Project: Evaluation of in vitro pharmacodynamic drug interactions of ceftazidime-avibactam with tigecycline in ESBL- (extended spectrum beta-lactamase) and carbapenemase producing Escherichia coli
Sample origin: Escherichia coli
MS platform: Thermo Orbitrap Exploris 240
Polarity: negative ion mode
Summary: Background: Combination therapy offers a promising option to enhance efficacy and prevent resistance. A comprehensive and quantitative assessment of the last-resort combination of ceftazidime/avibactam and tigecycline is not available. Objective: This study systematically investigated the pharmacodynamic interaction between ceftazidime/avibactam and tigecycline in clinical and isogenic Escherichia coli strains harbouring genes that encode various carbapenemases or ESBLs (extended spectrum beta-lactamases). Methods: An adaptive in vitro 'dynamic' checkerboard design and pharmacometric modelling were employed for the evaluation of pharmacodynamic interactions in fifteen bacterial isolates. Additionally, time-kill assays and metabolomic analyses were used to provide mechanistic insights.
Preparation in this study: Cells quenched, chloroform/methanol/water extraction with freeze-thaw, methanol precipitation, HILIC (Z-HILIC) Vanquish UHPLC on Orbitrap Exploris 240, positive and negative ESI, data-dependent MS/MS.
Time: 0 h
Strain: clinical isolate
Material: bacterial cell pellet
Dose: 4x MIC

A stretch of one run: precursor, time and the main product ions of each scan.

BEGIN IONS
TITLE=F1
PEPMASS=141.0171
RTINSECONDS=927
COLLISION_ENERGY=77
59.0139 999
END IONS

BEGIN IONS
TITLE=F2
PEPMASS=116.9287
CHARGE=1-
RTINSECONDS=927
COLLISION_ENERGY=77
41.8806 21
43.0903 25
53.1800 20
73.0298 108
99.9260 384
116.9288 999
END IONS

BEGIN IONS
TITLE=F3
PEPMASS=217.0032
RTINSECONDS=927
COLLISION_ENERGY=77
59.0139 999
174.9922 325
217.0014 80
END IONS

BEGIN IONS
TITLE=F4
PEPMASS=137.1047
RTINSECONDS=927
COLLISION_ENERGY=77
76.9706 146
94.9818 167
137.1047 999
END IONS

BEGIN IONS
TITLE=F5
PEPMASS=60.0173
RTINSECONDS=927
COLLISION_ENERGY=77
60.0173 999
END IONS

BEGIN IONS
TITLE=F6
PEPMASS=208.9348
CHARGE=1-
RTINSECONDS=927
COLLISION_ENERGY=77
49.3394 999
122.8553 943
189.1630 889
199.2106 966
END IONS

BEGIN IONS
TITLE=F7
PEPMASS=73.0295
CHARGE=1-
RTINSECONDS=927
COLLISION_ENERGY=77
72.9932 63
73.0296 999
END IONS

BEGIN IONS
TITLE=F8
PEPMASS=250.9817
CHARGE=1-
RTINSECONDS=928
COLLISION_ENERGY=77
57.1410 999
61.3109 908
END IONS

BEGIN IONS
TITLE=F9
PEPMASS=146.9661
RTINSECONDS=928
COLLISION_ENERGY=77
41.4553 56
54.8889 57
61.9884 999
62.6772 52
71.4722 61
118.9776 55
END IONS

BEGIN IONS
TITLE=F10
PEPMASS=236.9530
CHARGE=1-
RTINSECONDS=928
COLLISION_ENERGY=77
69.9818 42
72.0077 50
99.9260 258
116.9287 999
163.1760 44
218.8613 78
END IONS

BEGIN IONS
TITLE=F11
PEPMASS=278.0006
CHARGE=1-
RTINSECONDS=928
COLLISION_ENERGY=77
61.9885 914
224.6438 999
END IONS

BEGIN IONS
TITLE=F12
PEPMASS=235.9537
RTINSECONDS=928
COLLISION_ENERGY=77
59.0140 999
74.0661 526
131.8995 554
164.8653 458
END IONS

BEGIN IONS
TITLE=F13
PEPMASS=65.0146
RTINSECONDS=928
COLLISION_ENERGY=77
44.2654 65
65.0146 999
END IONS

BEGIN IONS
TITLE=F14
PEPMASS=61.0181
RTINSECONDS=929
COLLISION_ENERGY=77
61.0181 999
END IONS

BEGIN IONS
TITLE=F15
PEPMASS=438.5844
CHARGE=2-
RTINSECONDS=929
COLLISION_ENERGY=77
96.9698 343
111.0202 352
128.0357 561
150.5089 181
158.9256 999
160.0622 281
272.9577 337
289.1017 274
323.0289 433
384.9850 232
402.9980 201
678.9965 189
END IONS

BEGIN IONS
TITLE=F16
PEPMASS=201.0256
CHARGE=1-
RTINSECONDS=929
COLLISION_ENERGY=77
59.0139 999
158.8947 67
167.1346 50
END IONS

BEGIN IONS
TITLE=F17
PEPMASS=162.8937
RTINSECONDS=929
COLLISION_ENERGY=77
40.3819 143
61.0354 122
69.6870 116
96.2179 127
98.7890 130
121.8959 138
162.8937 999
END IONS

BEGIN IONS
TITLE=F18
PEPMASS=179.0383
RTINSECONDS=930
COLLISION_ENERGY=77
57.9978 420
73.1069 448
110.0371 566
136.0999 999
END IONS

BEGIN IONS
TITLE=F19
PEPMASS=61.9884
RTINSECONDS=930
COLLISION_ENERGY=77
45.9935 66
61.9885 999
END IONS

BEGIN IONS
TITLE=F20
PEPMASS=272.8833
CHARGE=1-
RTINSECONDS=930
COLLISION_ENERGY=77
99.9258 341
116.9287 999
119.8722 63
254.8729 65
272.8835 78
END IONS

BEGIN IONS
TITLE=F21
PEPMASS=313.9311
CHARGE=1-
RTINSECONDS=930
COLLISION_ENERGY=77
56.5158 138
57.1852 142
61.9885 999
67.2067 120
96.8736 125
149.7803 111
192.8446 111
END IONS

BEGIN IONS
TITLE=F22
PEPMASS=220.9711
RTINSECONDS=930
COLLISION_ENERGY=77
59.0139 545
60.5184 539
64.7187 658
137.6109 755
178.9830 999
END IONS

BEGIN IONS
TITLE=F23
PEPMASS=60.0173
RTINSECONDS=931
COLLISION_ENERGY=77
60.0173 999
END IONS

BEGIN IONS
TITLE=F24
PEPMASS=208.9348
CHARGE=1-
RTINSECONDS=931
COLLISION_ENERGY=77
56.2937 912
92.8934 850
138.5921 999
END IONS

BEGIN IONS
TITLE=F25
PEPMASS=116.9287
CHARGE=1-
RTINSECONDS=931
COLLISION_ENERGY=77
73.0297 103
99.0085 19
99.9260 282
116.9288 999
END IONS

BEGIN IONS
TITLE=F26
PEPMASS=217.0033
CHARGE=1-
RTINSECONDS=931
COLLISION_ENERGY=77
59.0139 999
82.0164 54
174.9931 250
217.0035 64
END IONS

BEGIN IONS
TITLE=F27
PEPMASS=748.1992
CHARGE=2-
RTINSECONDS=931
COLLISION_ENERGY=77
166.9969 245
184.7064 258
192.5926 327
381.9742 273
395.2288 264
436.8875 241
447.0083 243
638.1704 999
757.1245 312
END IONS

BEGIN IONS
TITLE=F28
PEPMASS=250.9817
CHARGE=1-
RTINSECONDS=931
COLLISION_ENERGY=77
61.2161 903
73.0240 999
81.1971 760
114.9624 840
206.3971 852
218.4719 845
END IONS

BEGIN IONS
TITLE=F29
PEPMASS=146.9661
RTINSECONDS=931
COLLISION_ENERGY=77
40.9478 54
54.7663 69
61.9885 999
79.5777 62
END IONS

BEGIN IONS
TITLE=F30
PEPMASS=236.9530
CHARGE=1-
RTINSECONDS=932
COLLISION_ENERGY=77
59.0139 49
99.9262 149
116.9287 999
141.8913 49
194.0727 43
218.8611 42
END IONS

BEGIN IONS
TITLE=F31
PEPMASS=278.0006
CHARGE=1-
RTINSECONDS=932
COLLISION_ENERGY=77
53.2311 444
61.9887 999
62.4141 506
110.6360 425
198.4619 459
END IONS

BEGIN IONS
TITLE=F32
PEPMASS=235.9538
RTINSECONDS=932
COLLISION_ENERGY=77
54.0707 439
59.0139 999
61.9887 493
176.9000 416
END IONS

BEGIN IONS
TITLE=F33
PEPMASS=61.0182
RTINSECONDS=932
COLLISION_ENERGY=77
60.9934 7
61.0182 999
END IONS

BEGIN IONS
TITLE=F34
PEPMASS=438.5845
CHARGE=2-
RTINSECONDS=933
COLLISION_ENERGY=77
124.9657 829
153.4478 824
186.6101 999
238.0354 943
477.1584 936
839.3926 942
END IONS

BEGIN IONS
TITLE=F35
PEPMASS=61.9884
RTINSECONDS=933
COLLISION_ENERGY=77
45.9935 70
61.9885 999
END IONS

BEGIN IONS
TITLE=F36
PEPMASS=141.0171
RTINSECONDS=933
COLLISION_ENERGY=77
59.0139 999
END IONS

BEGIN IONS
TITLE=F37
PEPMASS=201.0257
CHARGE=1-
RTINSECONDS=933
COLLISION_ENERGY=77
59.0139 999
66.0983 45
69.0471 59
165.1838 46
199.1105 46
201.0278 65
END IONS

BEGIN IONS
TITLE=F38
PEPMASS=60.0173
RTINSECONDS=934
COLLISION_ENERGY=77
60.0173 999
END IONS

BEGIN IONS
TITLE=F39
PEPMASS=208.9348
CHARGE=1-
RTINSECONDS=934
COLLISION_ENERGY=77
75.5048 891
76.7462 879
134.7029 999
140.6540 883
150.1584 902
154.9484 910
END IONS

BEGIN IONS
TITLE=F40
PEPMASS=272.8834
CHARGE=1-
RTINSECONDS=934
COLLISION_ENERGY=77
58.0428 56
70.9142 59
81.1119 63
99.9258 332
116.9288 999
156.9076 50
159.8944 72
272.8847 116
END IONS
